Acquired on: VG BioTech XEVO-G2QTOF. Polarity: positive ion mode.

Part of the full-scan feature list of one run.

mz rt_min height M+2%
97.969 0.39 3.8e1 -
122.924 0.82 1.4e3 -
382.086 0.95 2.7e2 -
179.047 1.02 2.8e2 -
233.064 1.02 1.1e2 -
308.081 1.05 8.9e1 -
179.052 1.09 6.8e1 -
84.045 1.12 5.5e1 -
179.047 1.13 2.1e2 -
179.050 1.20 1.3e2 -
308.099 1.21 9.1e1 -
130.048 1.27 2.7e1 -
170.024 1.35 5.5e1 -
76.019 1.37 1.5e2 -
130.051 1.37 8.8e1 -
308.090 1.38 7.8e2 -
162.021 1.39 3.9e2 -
84.044 1.39 1.5e2 -
116.016 1.39 8.3e1 -
179.049 1.39 5.6e2 -
76.021 1.40 1.6e2 -
144.013 1.41 1.3e2 -
142.032 1.41 8.0e1 -
181.054 1.41 3.3e1 -
111.006 1.50 7.4e1 -
130.048 1.61 7.0e1 -
165.053 1.78 9.0e1 -
86.097 1.86 2.2e2 -
86.095 1.87 3.4e2 -
132.103 1.87 1.1e2 -
132.098 1.87 6.6e1 -
151.076 2.04 9.3e1 -
163.037 2.16 6.2e1 -
72.082 2.20 6.5e1 -
251.139 2.21 1.0e3 -
89.107 2.21 2.2e2 -
145.027 2.22 1.4e2 -
163.038 2.22 9.6e2 -
145.031 2.22 2.0e2 -
135.045 2.22 1.6e2 -
117.032 2.22 2.0e2 -
252.146 2.23 1.2e2 -
164.041 2.23 1.2e2 -
89.037 2.23 7.7e1 -
166.086 2.27 3.7e2 -
120.080 2.28 2.1e3 -
167.088 2.29 6.4e1 -
103.054 2.30 2.2e2 -
163.039 2.42 1.4e3 -
251.139 2.42 1.2e3 -
234.115 2.42 2.8e2 -
89.037 2.43 9.2e1 -
89.107 2.43 2.2e2 -
164.042 2.44 1.5e2 -
117.032 2.44 1.8e2 -
117.026 2.44 7.9e1 -
145.029 2.45 2.3e2 -
234.111 2.45 2.3e2 -
72.078 2.45 6.5e1 -
117.034 2.45 1.0e2 -
163.042 2.51 7.8e1 -
163.039 2.66 6.4e2 -
145.028 2.68 2.9e2 -
188.069 2.81 2.2e2 -
146.058 2.81 1.6e2 -
709.188 2.87 1.3e2 -
691.187 2.87 1.0e2 -
709.217 2.87 1.3e2 -
500.125 2.88 4.5e1 -
295.067 2.88 4.4e1 -
447.113 2.89 2.6e2 -
692.195 2.89 5.7e1 -
691.172 2.91 7.3e1 -
465.113 2.93 2.8e2 -
303.053 2.94 6.7e2 -
466.110 2.94 6.2e1 -
303.049 2.94 6.2e2 -
627.163 2.97 1.9e2 -
63.022 3.05 4.5e1 -
136.044 3.06 1.0e2 -
79.054 3.07 1.4e2 -
163.039 3.08 5.1e3 2
145.028 3.08 2.4e3 -
135.044 3.08 1.6e3 -
117.033 3.08 1.4e3 -
89.038 3.10 9.5e2 -
107.049 3.10 2.0e2 -
164.037 3.17 5.5e1 -
117.031 3.24 6.3e1 -
145.028 3.38 5.2e2 -
163.039 3.39 1.3e3 -
135.044 3.39 5.2e2 -
117.032 3.39 4.5e2 -
89.038 3.39 3.4e2 -
235.180 3.53 1.6e3 -
86.096 3.53 1.1e3 -
933.246 3.63 1.4e2 -
852.288 3.64 1.2e2 -
932.232 3.65 7.9e2 -
179.042 3.65 6.7e1 -
700.169 3.65 5.2e1 -
803.201 3.65 1.4e2 -
803.225 3.65 1.0e2 -
934.234 3.65 2.8e2 -
932.241 3.66 1.1e3 -
852.304 3.66 7.7e1 -
804.208 3.66 1.0e2 -
803.188 3.67 1.2e2 -
934.240 3.67 2.1e2 -
934.268 3.68 1.9e2 -
933.238 3.68 3.0e2 -
787.201 3.73 2.0e2 -
818.269 3.73 1.6e2 -
819.284 3.73 1.0e2 -
916.246 3.74 1.4e3 33
788.212 3.74 6.2e1 -
743.243 3.74 6.2e1 -
788.240 3.74 4.6e1 -
818.291 3.74 2.3e2 -
179.052 3.74 9.6e1 -
623.134 3.75 8.2e1 -
591.162 3.75 3.7e1 -
789.202 3.76 4.7e1 -
919.235 3.76 8.9e1 -
493.176 3.77 4.9e1 -
919.275 3.77 4.6e1 -
224.164 3.79 8.7e2 -
124.112 3.79 3.8e2 -
93.070 3.79 1.0e2 -
466.104 3.90 7.9e1 -
465.110 3.91 1.7e2 -
303.048 3.91 1.3e3 6
611.169 3.91 2.1e2 -
129.052 3.91 4.8e1 -
612.152 3.92 7.6e1 -
611.158 3.92 2.0e2 -
85.028 3.93 2.9e1 -
304.059 4.06 1.6e2 -
303.051 4.08 1.5e3 -
153.017 4.08 1.2e2 -
287.055 4.11 1.5e4 2
449.108 4.12 3.8e3 4
153.019 4.13 2.5e2 -
450.117 4.16 3.4e2 -
450.110 4.19 2.2e2 -
449.102 4.23 2.1e2 -
288.056 4.23 1.4e2 -
449.112 4.24 2.2e2 -
493.192 4.31 1.7e2 -
649.219 4.45 1.1e2 -
650.214 4.45 1.0e2 -
509.180 4.45 5.5e1 -
434.127 4.49 6.4e1 -
271.061 4.50 1.2e3 -
433.112 4.51 3.0e2 -
463.126 4.59 2.2e2 -
286.047 4.60 1.0e2 -
632.237 4.66 1.7e2 -
494.198 4.66 3.7e1 -
632.211 4.67 4.6e2 10
689.231 4.75 1.5e2 -
651.200 4.78 3.7e1 -
648.212 4.79 1.3e3 -
650.232 4.79 1.0e2 -
509.186 4.79 2.4e2 -
650.207 4.80 1.9e2 -
122.025 4.80 1.7e2 -
499.190 4.82 5.7e1 -
145.060 4.83 1.5e2 -
835.280 4.83 6.0e2 -
837.299 4.85 2.3e1 -
777.250 4.90 3.7e2 -
835.287 4.95 7.4e1 -
509.181 5.09 1.6e2 -
491.168 5.09 1.0e2 -
510.186 5.25 1.7e2 -
509.145 5.26 4.9e1 -
493.185 5.31 5.7e2 -
592.150 5.31 1.7e2 -
465.192 5.31 1.6e2 -
476.178 5.34 6.3e1 -
511.190 5.34 5.7e1 -
591.152 5.35 4.7e2 -
475.171 5.35 9.5e1 -
475.187 5.35 6.3e1 -
593.172 5.35 4.1e1 -
565.191 5.42 1.3e2 -
565.204 5.42 3.0e2 -
567.202 5.42 2.1e1 -
565.226 5.44 8.9e1 -
567.213 5.44 9.5e1 -
449.229 5.44 3.9e1 -
510.182 5.50 1.5e2 -
463.177 5.50 6.7e1 -
485.174 5.52 8.6e1 -
411.144 5.52 3.1e1 -
527.192 5.54 1.6e3 -
509.173 5.54 2.8e2 -
481.189 5.55 2.1e2 -
485.197 5.55 6.5e1 -
429.154 5.55 5.6e1 -
509.181 5.71 1.2e2 -
466.203 5.85 4.7e1 -
465.181 5.85 1.3e2 -
483.201 5.86 1.0e3 -
483.205 5.87 1.5e3 -
610.167 5.87 2.1e2 -
609.180 5.87 1.9e2 -
484.200 5.88 4.0e2 -
609.156 5.88 3.5e2 -
511.192 5.88 2.0e2 -
465.205 5.88 8.7e1 -
484.214 5.93 1.8e2 -
485.209 5.93 1.3e2 -
511.203 5.94 1.7e2 -
591.144 5.95 3.9e1 -
509.180 6.64 3.0e2 -
509.161 6.64 1.0e2 -
465.140 6.65 4.4e1 -
491.149 6.65 3.5e1 -
510.195 6.65 8.3e1 -
509.188 6.66 7.9e1 -
510.174 6.67 4.5e1 -
451.154 7.71 6.0e1 -
511.197 7.72 1.3e3 -
512.207 7.72 3.6e2 -
494.192 7.72 1.7e2 -
475.168 7.73 6.0e1 -
493.187 7.73 5.3e2 -
512.195 7.73 3.0e2 -
495.195 7.74 6.7e1 -
494.178 7.74 1.3e2 -
513.195 7.76 6.1e1 -
494.197 7.76 1.5e2 -
111.023 9.63 2.9e1 -
226.184 11.03 3.8e1 -
224.165 11.08 3.4e2 -
93.069 11.16 9.3e1 -
141.961 11.18 1.8e2 -
224.167 11.19 5.2e2 -
141.958 11.19 3.4e2 -
125.112 11.20 4.0e1 -
100.930 11.20 2.2e1 -
225.171 11.23 1.5e2 -
124.106 11.23 9.8e1 -
97.967 11.23 1.4e2 -
124.111 11.25 2.5e2 -
93.073 11.26 6.6e1 -
224.165 11.34 5.1e2 -
124.111 11.37 2.0e2 -
182.988 11.37 5.8e1 -
97.967 11.37 2.1e2 -
226.185 11.37 5.2e1 -
608.296 11.42 1.3e3 -
606.309 11.45 4.1e1 -
141.960 11.50 3.8e2 -
141.958 11.73 3.4e2 -
97.967 11.75 2.2e2 -
141.962 12.61 3.2e2 -
141.957 12.62 3.3e2 -
97.970 12.62 1.2e2 -
97.966 12.65 1.1e2 -
141.958 12.75 6.9e1 -
111.019 12.81 3.3e2 -
97.970 13.58 9.7e1 -
97.967 14.75 3.6e1 -
97.969 14.91 3.8e1 -
